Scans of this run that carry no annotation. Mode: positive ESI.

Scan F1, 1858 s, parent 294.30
- 73.58	161
- 83.01	63
- 85.06	27
- 87.42	45
- 87.45	63
- 104.84	24
- 184.05	29
- 196.62	36
- 196.67	100
- 196.70	102
- 196.75	323
- 196.80	55
- 196.83	110
- 202.09	144
- 202.17	584
- 202.26	151
- 202.35	27
- 221.63	1000
- 242.16	26
- 264.08	26
- 280.94	28
- 294.31	483

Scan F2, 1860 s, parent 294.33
- 70.35	29
- 73.56	30
- 73.57	145
- 83.01	47
- 87.45	74
- 87.47	38
- 184.13	28
- 196.62	29
- 196.67	95
- 196.70	74
- 196.72	29
- 196.75	321
- 196.80	70
- 196.83	109
- 202.09	153
- 202.18	565
- 202.26	151
- 221.60	34
- 221.63	1000
- 294.22	43
- 294.28	464
- 294.33	40

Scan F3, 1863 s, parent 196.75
- 54.04	71
- 55.41	474
- 63.21	76
- 73.58	244
- 73.58	320
- 73.59	103
- 83.01	157
- 86.92	76
- 87.45	167
- 87.47	99
- 90.33	88
- 96.50	81
- 147.71	88
- 163.73	78
- 196.65	108
- 196.67	302
- 196.70	216
- 196.72	87
- 196.75	1000
- 196.80	151
- 196.83	299

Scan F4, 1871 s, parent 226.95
- 73.58	158
- 79.98	25
- 83.01	60
- 87.42	28
- 87.45	60
- 87.47	35
- 90.98	337
- 158.96	75
- 177.42	34
- 184.13	30
- 196.67	100
- 196.70	82
- 196.73	43
- 196.75	324
- 196.80	89
- 196.83	103
- 202.09	155
- 202.17	576
- 202.25	139
- 221.60	49
- 221.63	1000
- 221.66	59

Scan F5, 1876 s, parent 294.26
- 73.57	158
- 80.88	26
- 81.54	27
- 83.01	69
- 87.44	83
- 92.12	26
- 99.82	28
- 109.36	25
- 167.18	30
- 196.67	115
- 196.75	343
- 196.83	112
- 202.17	578
- 221.63	1000
- 249.26	26
- 278.81	24
- 289.13	23
- 294.27	502

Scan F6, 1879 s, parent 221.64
- 51.20	27
- 60.94	23
- 65.03	24
- 73.58	104
- 82.03	21
- 83.01	55
- 83.89	22
- 87.45	62
- 93.10	24
- 111.03	27
- 140.89	23
- 176.07	22
- 196.67	108
- 196.75	320
- 196.83	88
- 202.17	578
- 204.87	23
- 221.63	1000

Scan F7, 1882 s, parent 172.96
- 55.41	257
- 57.95	31
- 67.47	35
- 67.95	35
- 71.12	41
- 73.41	34
- 73.57	54
- 73.58	179
- 73.58	152
- 74.32	32
- 78.21	33
- 83.01	93
- 87.42	55
- 87.44	117
- 87.47	40
- 96.01	31
- 129.35	33
- 131.93	1000
- 132.31	34
- 152.29	36

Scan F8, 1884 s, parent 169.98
- 55.41	77
- 70.96	181
- 72.94	24
- 73.57	60
- 83.01	26
- 87.44	35
- 89.94	39
- 111.98	537
- 113.96	38
- 127.97	52
- 128.95	1000

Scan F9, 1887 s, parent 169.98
- 55.41	52
- 70.96	190
- 72.94	26
- 73.58	48
- 87.44	23
- 89.94	40
- 111.98	532
- 113.96	34
- 127.97	65
- 128.95	1000

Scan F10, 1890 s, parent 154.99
- 55.41	107
- 72.94	73
- 73.58	103
- 83.01	37
- 87.42	21
- 87.45	49
- 113.96	1000

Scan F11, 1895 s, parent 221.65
- 53.39	31
- 73.58	98
- 75.90	25
- 81.89	27
- 83.01	61
- 87.44	70
- 100.97	21
- 105.94	24
- 128.87	29
- 137.86	25
- 149.14	24
- 184.08	31
- 196.67	101
- 196.75	339
- 196.83	94
- 202.17	566
- 210.02	25
- 221.65	1000

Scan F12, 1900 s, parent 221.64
- 69.89	25
- 73.58	156
- 77.04	26
- 83.01	63
- 87.44	64
- 119.15	23
- 129.73	31
- 160.70	29
- 184.08	30
- 196.66	101
- 196.74	339
- 196.82	100
- 202.17	585
- 221.64	1000

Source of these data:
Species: Actinomycetes
Study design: Actinomycete strains were extracted with different solvents and profiled by LC-MS/MS to mine peptides and other novel compounds. The design compares extracts of several strains and extraction fractions.
Project: T ISH SEVEN STRAIN MODELLING
MassIVE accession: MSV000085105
